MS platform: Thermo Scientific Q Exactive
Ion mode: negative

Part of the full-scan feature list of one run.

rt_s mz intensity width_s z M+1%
351 838.042 3.1e6 7 2 58
351 756.541 1.1e6 7 2 51
351 373.010 8.8e5 13 1 10
351 469.352 6.8e5 12 1 12
352 674.036 8.7e5 8 - -
352 280.978 3.9e5 11 - -
353 140.963 8.8e6 3 1 6
353 307.027 4.0e6 13 - -
353 144.024 4.5e5 19 - -
353 143.023 7.9e5 17 - -
353 674.539 4.2e5 4 - -
354 140.963 1.1e7 3 1 5
354 305.197 7.4e5 7 - -
354 223.129 6.3e5 8 - -
354 387.275 5.0e5 8 - -
354 932.025 3.9e5 11 2 67
355 809.021 6.3e5 15 - -
355 142.020 4.0e7 21 - -
355 127.001 2.7e6 15 1 7
355 127.997 1.7e6 6 - -
355 656.996 1.1e6 20 - -
355 985.007 4.6e5 16 - -
356 141.017 8.9e8 21 1 0
356 891.024 4.9e5 6 - -
356 903.005 6.6e5 17 - -
356 686.017 6.2e5 15 - -
357 509.021 9.1e5 19 - -
357 446.063 7.0e5 16 - -
357 223.126 1.3e6 13 - -
358 141.070 1.0e7 7 1 5
358 143.991 1.1e6 7 - -
358 282.057 8.7e5 15 - -
358 304.854 1.0e6 4 - -
358 738.999 9.1e5 20 - -
359 99.006 4.9e5 3 - -
360 140.963 9.7e6 4 - -
360 222.914 1.1e6 3 - -
360 116.973 1.0e6 7 - -
360 364.060 8.5e5 17 - -
361 200.054 4.4e6 16 - -
361 427.018 1.8e6 20 - -
361 181.009 9.8e5 15 - -
361 492.990 8.7e5 20 - -
361 410.987 8.2e5 16 1 12
361 528.066 4.0e5 15 - -
361 263.012 1.8e6 13 1 9
361 99.006 5.9e5 2 - -
362 345.015 2.8e6 16 1 11
362 138.988 5.3e5 32 - -
362 140.993 4.4e5 3 - -
362 74.024 4.1e5 4 - -
362 141.966 4.0e5 5 3 15
364 140.963 6.9e6 7 - -
364 299.006 5.0e5 24 - -
364 389.291 4.7e5 56 - -
365 381.009 3.9e5 15 1 9
365 74.024 6.2e5 3 - -
366 105.989 6.3e5 4 - -
366 99.006 5.6e5 14 - -
367 141.071 4.6e6 3 - -
368 119.017 2.3e6 8 - -
368 179.038 1.5e6 8 1 6
368 390.001 4.2e5 10 - -
369 143.991 3.6e6 7 1 2
369 118.051 2.8e6 17 - -
369 156.028 1.1e6 6 1 5
369 155.071 4.1e5 8 - -
369 203.028 1.1e6 3 - -
369 227.065 5.9e5 3 - -
369 113.061 4.7e5 6 - -
370 279.092 6.8e5 11 1 14
371 147.946 1.3e6 32 - -
371 126.905 1.2e6 6 - -
372 149.945 5.8e5 32 - -
372 114.936 5.6e5 5 - -
372 134.047 5.1e5 206 1 8
372 103.957 4.3e5 29 - -
373 125.899 7.6e5 3 - -
374 146.966 6.0e6 7 - -
374 156.991 1.8e6 30 - -
374 126.905 1.1e6 3 - -
374 140.964 1.1e6 2 - -
374 74.024 9.5e5 21 - -
375 105.017 7.6e5 20 - -
375 141.071 1.7e6 7 - -
375 140.964 1.3e6 3 - -
375 116.929 4.3e5 15 - -
377 140.963 1.6e6 6 - -
378 86.000 9.2e5 77 - -
379 134.866 4.0e5 13 - -
381 141.071 9.2e5 2 - -
381 140.963 8.8e5 2 - -
381 145.062 2.8e6 17 1 6
383 141.071 1.0e6 6 1 4
383 87.009 4.6e5 108 - -
383 195.051 3.8e6 12 1 7
383 217.003 3.3e6 25 1 7
383 201.025 1.1e6 26 1 6
383 145.050 4.5e5 14 - -
384 140.964 8.6e5 7 1 4
